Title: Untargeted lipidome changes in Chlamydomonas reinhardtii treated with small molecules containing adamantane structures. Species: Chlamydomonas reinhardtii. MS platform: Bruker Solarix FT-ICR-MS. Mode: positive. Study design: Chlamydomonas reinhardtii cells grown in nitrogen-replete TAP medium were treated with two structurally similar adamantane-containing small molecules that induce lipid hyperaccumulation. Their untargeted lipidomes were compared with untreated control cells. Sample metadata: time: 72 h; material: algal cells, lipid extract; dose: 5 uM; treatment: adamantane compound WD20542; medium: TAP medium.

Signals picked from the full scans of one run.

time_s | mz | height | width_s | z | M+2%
1516 | 744.373 | 2.3e6 | 17 | - | -
1516 | 645.222 | 1.9e6 | 8 | - | -
1516 | 247.495 | 1.9e6 | 17 | 3 | -
1517 | 816.633 | 6.8e6 | 5 | - | -
1517 | 189.657 | 3.8e6 | 15 | - | -
1517 | 252.883 | 3.5e6 | 4 | - | -
1517 | 435.776 | 3.1e6 | 21 | 2 | -
1517 | 252.842 | 2.1e6 | 7 | - | -
1517 | 1510.023 | 2.0e6 | 13 | - | -
1517 | 843.587 | 2.0e6 | 38 | - | -
1518 | 189.652 | 7.8e6 | 19 | - | -
1518 | 379.248 | 6.4e6 | 5 | 1 | -
1518 | 816.497 | 5.7e6 | 35 | 1 | -
1518 | 408.288 | 3.7e6 | 24 | 2 | -
1518 | 151.719 | 2.6e6 | 6 | - | -
1518 | 1483.417 | 2.3e6 | 4 | 1 | -
1518 | 1421.980 | 2.3e6 | 17 | 1 | -
1518 | 768.514 | 1.9e6 | 18 | - | -
1518 | 380.269 | 8.2e6 | 23 | - | -
1518 | 743.369 | 8.1e6 | 17 | - | -
1518 | 253.186 | 5.3e6 | 23 | - | -
1518 | 882.670 | 3.9e6 | 7 | 1 | -
1518 | 816.435 | 3.6e6 | 26 | 1 | -
1518 | 151.723 | 2.2e6 | 12 | - | -
1518 | 408.303 | 2.0e6 | 26 | 2 | -
1518 | 768.475 | 1.8e6 | 17 | - | -
1519 | 1516.110 | 7.6e6 | 14 | 1 | 47
1519 | 379.803 | 5.4e6 | 11 | - | -
1519 | 882.611 | 2.9e6 | 28 | 1 | -
1519 | 1445.582 | 2.9e6 | 14 | 1 | 47
1519 | 189.901 | 2.2e6 | 17 | - | -
1519 | 1623.192 | 1.9e6 | 15 | 1 | -
1520 | 1445.897 | 7.4e6 | 7 | - | -
1520 | 189.896 | 3.8e6 | 15 | - | -
1520 | 253.207 | 2.9e6 | 8 | - | -
1520 | 758.209 | 2.5e6 | 17 | - | -
1520 | 1420.975 | 2.1e6 | 23 | - | -
1520 | 1472.916 | 2.0e6 | 6 | - | -
1520 | 1515.661 | 1.8e6 | 16 | 1 | 60
1520 | 1624.172 | 1.8e6 | 3 | - | -
1520 | 252.852 | 8.2e6 | 33 | - | -
1520 | 189.642 | 7.9e6 | 4 | - | -
1520 | 252.847 | 6.4e6 | 21 | 3 | -
1520 | 189.892 | 4.1e6 | 20 | - | -
1520 | 1472.004 | 3.0e6 | 16 | 1 | -
1520 | 818.561 | 2.9e6 | 25 | - | -
1520 | 408.314 | 2.0e6 | 22 | 2 | -
1521 | 704.457 | 6.1e6 | 16 | 1 | -
1521 | 759.336 | 5.4e6 | 23 | 1 | -
1521 | 882.665 | 3.5e6 | 15 | - | -
1521 | 952.498 | 2.9e6 | 43 | - | -
1521 | 244.200 | 2.9e6 | 5 | - | -
1521 | 908.680 | 2.2e6 | 14 | - | -
1521 | 760.659 | 1.9e6 | 24 | - | -
1522 | 1446.901 | 6.5e6 | 7 | 1 | -
1522 | 704.510 | 3.5e6 | 15 | 1 | -
1522 | 189.642 | 6.7e6 | 13 | - | -
1522 | 252.883 | 3.9e6 | 5 | - | -
1522 | 818.607 | 3.4e6 | 22 | - | -
1522 | 843.637 | 2.7e6 | 29 | - | -
1522 | 730.469 | 2.5e6 | 17 | - | -
1523 | 183.138 | 5.2e6 | 7 | - | -
1523 | 379.233 | 2.3e6 | 15 | - | -
1523 | 732.221 | 1.9e6 | 4 | - | -
1523 | 764.442 | 1.9e6 | 18 | - | -
1524 | 1625.193 | 2.4e6 | 14 | - | -
1524 | 764.481 | 1.9e6 | 23 | - | -
1524 | 1474.040 | 4.4e6 | 17 | 1 | 47
1524 | 244.209 | 3.6e6 | 3 | - | -
1524 | 780.495 | 2.1e6 | 29 | 1 | -
1525 | 952.566 | 4.0e6 | 14 | - | -
1525 | 758.778 | 2.9e6 | 11 | - | -
1525 | 244.171 | 2.4e6 | 4 | 3 | -
1526 | 732.333 | 8.3e6 | 14 | - | -
1526 | 758.332 | 8.3e6 | 27 | - | -
1526 | 800.562 | 4.4e6 | 22 | 1 | 22
1526 | 704.483 | 3.3e6 | 13 | - | -
1526 | 1489.664 | 3.0e6 | 19 | - | -
1526 | 1009.649 | 2.6e6 | 6 | - | -
1526 | 1490.857 | 2.3e6 | 18 | - | -
1526 | 379.742 | 1.8e6 | 14 | - | -
1526 | 759.658 | 5.7e6 | 22 | - | -
1526 | 790.618 | 5.1e6 | 12 | - | -
1526 | 759.709 | 3.9e6 | 11 | - | -
1526 | 759.766 | 2.6e6 | 19 | - | -
1526 | 730.497 | 2.1e6 | 17 | - | -
1526 | 732.817 | 2.0e6 | 9 | - | -
1527 | 732.721 | 5.7e6 | 6 | - | -
1527 | 732.298 | 5.6e6 | 6 | - | -
1527 | 800.518 | 3.5e6 | 21 | - | -
1527 | 780.531 | 2.2e6 | 31 | - | -
1528 | 244.509 | 3.6e6 | 17 | 3 | -
1528 | 1489.852 | 2.1e6 | 14 | - | -
1528 | 893.487 | 2.1e6 | 18 | - | -
1528 | 1097.733 | 1.9e6 | 11 | - | -
1528 | 758.833 | 1.8e6 | 7 | - | -
1528 | 366.749 | 6.4e6 | 16 | 2 | -
1528 | 1490.669 | 2.9e6 | 19 | - | -
1528 | 1493.080 | 2.3e6 | 8 | - | -
1528 | 759.228 | 2.0e6 | 12 | - | -
1529 | 732.252 | 3.0e6 | 6 | 2 | -
1529 | 758.282 | 2.9e6 | 9 | 1 | -
1529 | 1463.846 | 2.4e6 | 10 | 1 | 51
1529 | 733.751 | 2.3e6 | 8 | - | -
1529 | 732.155 | 2.1e6 | 8 | - | -
1530 | 244.534 | 3.1e6 | 17 | - | -
1530 | 732.888 | 1.8e6 | 7 | - | -
1530 | 366.795 | 5.6e6 | 11 | - | -
1530 | 183.156 | 3.6e6 | 6 | - | -
1530 | 732.206 | 3.0e6 | 6 | - | -
1530 | 395.307 | 3.0e6 | 13 | 2 | -
1530 | 792.552 | 2.3e6 | 19 | - | -
1530 | 183.397 | 2.2e6 | 9 | - | -
1530 | 801.521 | 1.9e6 | 23 | - | -
1531 | 733.338 | 6.2e6 | 17 | 1 | -
1531 | 790.433 | 5.4e6 | 17 | 1 | -
1531 | 183.389 | 3.6e6 | 21 | - | -
1531 | 1463.666 | 3.2e6 | 15 | 1 | -
1531 | 395.297 | 2.5e6 | 19 | - | -
1531 | 732.842 | 1.9e6 | 7 | 3 | -
1531 | 735.416 | 1.8e6 | 17 | - | -
1532 | 183.153 | 6.3e6 | 12 | - | -
1532 | 926.489 | 4.4e6 | 29 | 1 | -
1532 | 754.483 | 4.0e6 | 19 | 1 | -
1532 | 183.392 | 3.2e6 | 17 | - | -
1532 | 1626.206 | 2.8e6 | 28 | - | -
1532 | 183.133 | 2.8e6 | 11 | - | -
1532 | 733.297 | 2.0e6 | 11 | - | -
1532 | 926.554 | 6.5e6 | 14 | 1 | -
1532 | 244.526 | 5.7e6 | 14 | - | -
1532 | 754.521 | 3.6e6 | 25 | - | -
1532 | 1394.955 | 2.7e6 | 23 | 1 | -
1532 | 860.442 | 2.2e6 | 16 | 1 | -
1532 | 244.539 | 1.9e6 | 5 | - | -
1534 | 366.242 | 7.1e6 | 16 | - | -
1534 | 733.735 | 2.0e6 | 6 | - | -
1534 | 791.549 | 8.2e6 | 22 | - | -
1534 | 910.700 | 4.5e6 | 11 | - | -
1534 | 1009.574 | 3.1e6 | 19 | 1 | 36
1534 | 817.520 | 2.1e6 | 11 | - | -
1534 | 851.662 | 1.9e6 | 9 | - | -
1535 | 367.263 | 7.3e6 | 25 | - | -
1535 | 244.515 | 4.8e6 | 25 | - | -
1535 | 732.741 | 3.1e6 | 7 | - | -
1535 | 735.574 | 3.1e6 | 22 | - | -
1535 | 755.525 | 2.3e6 | 21 | - | -
1536 | 790.491 | 6.8e6 | 29 | 1 | -
1536 | 395.282 | 4.8e6 | 25 | 2 | -
1536 | 1600.194 | 3.8e6 | 21 | 1 | 43
1536 | 893.499 | 2.0e6 | 5 | - | -
1536 | 646.203 | 1.9e6 | 7 | - | -
1536 | 926.577 | 5.7e6 | 15 | - | -
1536 | 860.510 | 4.6e6 | 15 | 1 | -
1536 | 430.299 | 2.8e6 | 13 | 2 | -
1536 | 1009.485 | 2.1e6 | 21 | 1 | -
1537 | 366.306 | 5.2e6 | 4 | - | -
1537 | 1009.681 | 4.8e6 | 20 | 1 | -
1537 | 1213.019 | 2.4e6 | 57 | - | -
1538 | 952.587 | 3.2e6 | 18 | - | -
1538 | 183.152 | 2.1e6 | 4 | - | -
1538 | 732.780 | 1.9e6 | 3 | - | -
1538 | 379.812 | 1.9e6 | 11 | - | -
1538 | 718.491 | 1.8e6 | 12 | - | -
1539 | 732.339 | 5.6e6 | 7 | 3 | -
1539 | 579.518 | 4.4e6 | 12 | 1 | -
1539 | 732.299 | 2.5e6 | 5 | 2 | -
1540 | 1214.027 | 1.9e6 | 33 | - | -
1540 | 884.493 | 3.1e6 | 21 | 1 | -
1540 | 732.705 | 3.0e6 | 5 | - | -
1540 | 926.414 | 2.7e6 | 25 | - | -
1540 | 925.677 | 1.8e6 | 3 | - | -
1541 | 244.188 | 5.7e6 | 5 | - | -
1541 | 183.142 | 4.1e6 | 5 | - | -
1541 | 1944.933 | 3.0e6 | 45 | - | -
1542 | 849.598 | 6.5e6 | 16 | 1 | -
1542 | 851.673 | 3.2e6 | 9 | - | -
1542 | 366.300 | 5.5e6 | 9 | - | -
1542 | 614.560 | 3.0e6 | 13 | 1 | -
1542 | 952.665 | 2.3e6 | 23 | - | -
1542 | 926.640 | 2.2e6 | 5 | - | -
1542 | 244.176 | 1.8e6 | 6 | - | -
1542 | 367.280 | 1.8e6 | 15 | - | -
1543 | 442.325 | 5.9e6 | 16 | 2 | -
1543 | 1932.318 | 5.2e6 | 7 | - | -
1543 | 910.719 | 4.9e6 | 13 | - | -
1543 | 849.535 | 3.3e6 | 19 | 1 | -
1543 | 893.514 | 2.3e6 | 34 | - | -
1543 | 244.202 | 2.3e6 | 3 | - | -
1543 | 663.410 | 2.2e6 | 9 | 1 | -
1543 | 424.810 | 2.1e6 | 16 | 2 | -
1543 | 758.373 | 1.9e6 | 8 | - | -
1544 | 442.342 | 3.1e6 | 16 | 2 | -
1544 | 746.557 | 2.4e6 | 10 | - | -
1544 | 889.576 | 1.9e6 | 14 | - | -
1544 | 1928.159 | 4.3e6 | 7 | - | -
1544 | 850.676 | 3.6e6 | 6 | - | -
1544 | 927.669 | 2.8e6 | 9 | - | -
1544 | 910.564 | 2.6e6 | 19 | - | -
1545 | 910.633 | 4.5e6 | 22 | 1 | -
1545 | 952.763 | 3.3e6 | 18 | - | -
1545 | 646.246 | 2.2e6 | 11 | - | -
1545 | 939.603 | 2.0e6 | 13 | - | -
1546 | 862.584 | 4.1e6 | 19 | - | -
1546 | 645.780 | 2.9e6 | 7 | - | -
1546 | 889.658 | 2.5e6 | 9 | 1 | -
1546 | 366.295 | 2.4e6 | 5 | 2 | -
1546 | 926.647 | 2.3e6 | 10 | - | -
1546 | 366.254 | 2.1e6 | 11 | - | -
1546 | 645.315 | 2.1e6 | 7 | - | -
1546 | 925.730 | 3.4e6 | 21 | 1 | -
1547 | 911.724 | 3.1e6 | 18 | - | -
1547 | 579.505 | 2.1e6 | 5 | 1 | -
1548 | 873.554 | 2.5e6 | 4 | - | -
1548 | 953.765 | 2.2e6 | 24 | - | -
1548 | 925.640 | 2.8e6 | 22 | 1 | -
1548 | 863.588 | 2.6e6 | 16 | - | -
1548 | 244.188 | 2.4e6 | 7 | 3 | -
1549 | 733.401 | 3.3e6 | 14 | - | -
1550 | 746.514 | 2.1e6 | 41 | 1 | -
1550 | 747.540 | 1.9e6 | 12 | - | -
1550 | 873.532 | 2.4e6 | 12 | - | -
1550 | 952.732 | 2.0e6 | 7 | - | -
1551 | 593.569 | 5.3e6 | 11 | 1 | -
1551 | 593.586 | 4.9e6 | 15 | 1 | 15
1551 | 593.552 | 3.3e6 | 9 | 1 | -
1551 | 893.498 | 1.8e6 | 4 | - | -
1552 | 593.519 | 2.6e6 | 11 | - | -
1552 | 873.554 | 2.1e6 | 9 | - | -
1552 | 791.614 | 1.9e6 | 6 | - | -
1552 | 678.670 | 3.3e6 | 10 | 1 | -
1552 | 663.439 | 3.0e6 | 21 | - | -
1552 | 678.639 | 2.4e6 | 8 | 1 | -
1552 | 431.306 | 2.2e6 | 19 | 2 | -
1552 | 888.681 | 2.1e6 | 6 | - | -
1552 | 893.466 | 1.8e6 | 11 | - | -
1553 | 862.669 | 7.3e6 | 11 | - | -
1553 | 720.517 | 6.5e6 | 17 | - | -
1553 | 862.525 | 4.8e6 | 17 | 1 | -
1553 | 1924.058 | 3.0e6 | 63 | - | -
1553 | 645.729 | 2.6e6 | 6 | - | -
1553 | 360.261 | 1.8e6 | 22 | 2 | -
1554 | 720.461 | 3.7e6 | 21 | - | -
1554 | 746.555 | 3.7e6 | 24 | 1 | -
1554 | 746.469 | 2.0e6 | 25 | 1 | -
1554 | 682.519 | 1.9e6 | 7 | - | -
1554 | 720.565 | 4.9e6 | 19 | 1 | 14
1554 | 928.731 | 2.0e6 | 4 | - | -
1554 | 1031.540 | 1.9e6 | 14 | - | -
1555 | 1031.649 | 2.4e6 | 17 | 1 | 57
1555 | 646.191 | 2.1e6 | 4 | - | -
1556 | 721.520 | 3.4e6 | 17 | - | -
1556 | 836.620 | 2.2e6 | 13 | 1 | -
1556 | 871.545 | 8.4e6 | 16 | - | -
1556 | 851.659 | 7.1e6 | 12 | 1 | 30
1556 | 1031.601 | 2.6e6 | 9 | 1 | 67
1556 | 645.763 | 2.6e6 | 7 | - | -
1556 | 646.236 | 2.0e6 | 2 | - | -
1557 | 872.528 | 5.9e6 | 3 | - | -
1557 | 851.689 | 5.6e6 | 20 | 1 | -
1557 | 851.550 | 3.4e6 | 18 | 1 | -
1557 | 1032.597 | 2.2e6 | 7 | - | -
1558 | 927.743 | 3.5e6 | 23 | - | -
1558 | 891.674 | 3.3e6 | 17 | 1 | -
1558 | 851.609 | 3.1e6 | 10 | 1 | -
1558 | 790.594 | 2.7e6 | 9 | - | -
1558 | 863.590 | 2.4e6 | 10 | - | -
1558 | 954.681 | 2.1e6 | 18 | 1 | -
1558 | 1928.194 | 4.2e6 | 58 | - | -
1558 | 443.333 | 3.9e6 | 20 | 2 | -
1558 | 912.735 | 3.9e6 | 33 | 1 | -
1558 | 884.660 | 3.6e6 | 5 | - | -
1558 | 912.692 | 3.4e6 | 11 | - | -
1558 | 912.578 | 2.0e6 | 28 | 1 | 41
1558 | 663.401 | 1.9e6 | 15 | - | -
1559 | 927.652 | 2.9e6 | 17 | 1 | -
1559 | 864.654 | 2.8e6 | 13 | - | -
1559 | 954.604 | 1.9e6 | 13 | - | -
1560 | 818.598 | 2.8e6 | 8 | - | -
1560 | 928.738 | 2.8e6 | 8 | - | -
1560 | 954.779 | 2.7e6 | 23 | - | -
1560 | 813.587 | 2.4e6 | 5 | 1 | -
1560 | 682.544 | 2.3e6 | 16 | 1 | -
1560 | 795.608 | 1.8e6 | 9 | - | -
1560 | 913.649 | 2.3e6 | 28 | - | -
1560 | 886.514 | 2.0e6 | 40 | 1 | -
1563 | 912.645 | 3.0e6 | 37 | - | -
1563 | 893.604 | 1.9e6 | 7 | - | -
1564 | 893.691 | 2.0e6 | 29 | 1 | -
1564 | 872.470 | 4.6e6 | 21 | 1 | -
1565 | 1936.524 | 5.7e6 | 12 | - | -
1565 | 782.551 | 3.4e6 | 5 | - | -
1566 | 820.636 | 1.9e6 | 11 | - | -
1566 | 871.468 | 7.6e6 | 21 | - | -
1566 | 354.262 | 5.3e6 | 21 | 2 | -
1566 | 772.570 | 1.8e6 | 24 | - | -
1566 | 929.764 | 1.8e6 | 18 | - | -
1567 | 709.532 | 7.9e6 | 5 | - | -
1567 | 1940.718 | 4.5e6 | 12 | - | -
1567 | 645.790 | 2.9e6 | 5 | - | -
1567 | 824.598 | 2.6e6 | 14 | - | -
1567 | 354.280 | 2.3e6 | 13 | - | -
1567 | 720.527 | 2.0e6 | 5 | - | -
1568 | 244.860 | 2.8e6 | 3 | - | -
1568 | 735.391 | 2.3e6 | 4 | - | -
1568 | 872.545 | 4.8e6 | 5 | 1 | -
1568 | 772.577 | 2.2e6 | 7 | 1 | -
1569 | 890.691 | 6.5e6 | 8 | 1 | -
1569 | 890.544 | 2.7e6 | 23 | 1 | -
1569 | 607.552 | 2.4e6 | 7 | 1 | -
1569 | 854.704 | 2.4e6 | 11 | - | -
1570 | 244.862 | 6.4e6 | 5 | 3 | -
1570 | 890.611 | 4.7e6 | 18 | 1 | -
1570 | 710.548 | 2.2e6 | 21 | - | -
1570 | 734.736 | 2.0e6 | 3 | - | -
1570 | 380.318 | 4.2e6 | 5 | - | -
1570 | 760.386 | 3.0e6 | 9 | - | -
1570 | 954.509 | 2.7e6 | 16 | 1 | -
1570 | 646.209 | 2.1e6 | 10 | - | -
1570 | 253.869 | 1.9e6 | 6 | - | -
1571 | 183.642 | 3.3e6 | 11 | - | -
1571 | 864.543 | 3.2e6 | 21 | 1 | -
1571 | 645.762 | 2.8e6 | 8 | - | -
1571 | 853.567 | 2.3e6 | 21 | 1 | 33
1571 | 928.428 | 2.0e6 | 22 | 1 | -
1571 | 892.705 | 1.9e6 | 5 | - | -
1572 | 1932.386 | 5.0e6 | 10 | - | -
1572 | 888.587 | 4.8e6 | 25 | - | -
1572 | 853.629 | 4.5e6 | 14 | - | -
1572 | 782.550 | 4.4e6 | 4 | - | -
1572 | 954.597 | 3.6e6 | 13 | 1 | -
1572 | 190.145 | 3.4e6 | 7 | - | -
1572 | 396.290 | 3.1e6 | 19 | - | -
1572 | 1944.966 | 2.7e6 | 10 | - | -
1572 | 409.295 | 2.7e6 | 13 | 2 | -
1572 | 1936.560 | 5.5e6 | 10 | - | -
1572 | 1940.756 | 4.5e6 | 10 | - | -
1572 | 406.293 | 4.2e6 | 13 | 2 | -
1572 | 367.796 | 3.2e6 | 5 | - | -
1572 | 929.595 | 2.8e6 | 14 | - | -
1572 | 795.487 | 2.7e6 | 17 | 1 | -
1572 | 444.341 | 2.6e6 | 15 | 2 | -
1572 | 380.821 | 2.5e6 | 6 | - | -
1572 | 914.729 | 2.3e6 | 9 | - | -
1572 | 838.534 | 2.1e6 | 19 | - | -
1573 | 734.645 | 7.4e6 | 4 | - | -
1573 | 812.507 | 6.6e6 | 15 | 1 | 17
1573 | 796.548 | 3.9e6 | 13 | - | -
1573 | 865.611 | 3.6e6 | 17 | - | -
1573 | 912.716 | 2.3e6 | 5 | - | -
1574 | 890.672 | 7.8e6 | 11 | 1 | -
1574 | 871.530 | 7.6e6 | 74 | - | -
1574 | 253.544 | 5.1e6 | 5 | 3 | -
1574 | 818.512 | 4.3e6 | 13 | 1 | -
1574 | 820.623 | 3.2e6 | 9 | 1 | -
1574 | 955.586 | 2.5e6 | 13 | - | -
1574 | 880.676 | 2.0e6 | 11 | - | -
1574 | 253.524 | 6.0e6 | 17 | 3 | -
1574 | 1936.536 | 5.4e6 | 4 | - | -
1574 | 1932.359 | 5.2e6 | 4 | - | -
1574 | 838.598 | 4.6e6 | 15 | 1 | 28
1574 | 928.506 | 3.1e6 | 43 | 1 | -
1574 | 354.274 | 2.8e6 | 19 | 2 | -
1574 | 889.592 | 2.8e6 | 22 | - | -
1574 | 406.308 | 2.0e6 | 15 | 2 | -
1575 | 795.544 | 6.0e6 | 12 | - | -
1575 | 864.607 | 5.7e6 | 19 | - | -
1575 | 190.154 | 4.6e6 | 9 | - | -
1575 | 406.319 | 2.5e6 | 6 | 2 | -
1575 | 846.658 | 1.8e6 | 15 | - | -
1576 | 819.572 | 5.0e6 | 12 | - | -
1576 | 792.505 | 4.6e6 | 19 | 1 | -
1576 | 381.300 | 2.4e6 | 5 | - | -
1576 | 892.625 | 1.8e6 | 16 | - | -
1576 | 864.667 | 7.8e6 | 18 | 1 | -
1576 | 190.150 | 5.9e6 | 12 | - | -
1576 | 812.444 | 4.4e6 | 11 | 1 | 19
1576 | 253.870 | 3.3e6 | 6 | - | -
1576 | 818.447 | 3.2e6 | 13 | 1 | -
1576 | 854.636 | 2.7e6 | 14 | 1 | -
1576 | 782.510 | 2.4e6 | 11 | - | -
1576 | 763.488 | 1.8e6 | 13 | - | -
1576 | 795.426 | 1.8e6 | 11 | 1 | -
1577 | 734.314 | 7.2e6 | 4 | - | -
1577 | 838.651 | 6.4e6 | 17 | 1 | -
1577 | 190.146 | 6.1e6 | 9 | - | -
1577 | 708.416 | 5.5e6 | 13 | 1 | -
1577 | 1928.201 | 4.1e6 | 4 | - | -
1577 | 183.638 | 3.5e6 | 3 | - | -
1577 | 381.292 | 3.3e6 | 15 | - | -
1577 | 1924.062 | 3.1e6 | 4 | - | -
1577 | 645.707 | 2.5e6 | 6 | - | -
1577 | 893.497 | 2.1e6 | 49 | - | -
1577 | 757.504 | 2.0e6 | 13 | - | -
1577 | 645.243 | 2.0e6 | 3 | - | -
1578 | 253.518 | 6.8e6 | 13 | 3 | -
1578 | 734.243 | 4.1e6 | 9 | - | -
1578 | 888.511 | 3.5e6 | 17 | 1 | -
1578 | 380.245 | 3.5e6 | 37 | - | -
1578 | 845.656 | 3.1e6 | 13 | - | -
1578 | 797.596 | 2.0e6 | 13 | - | -
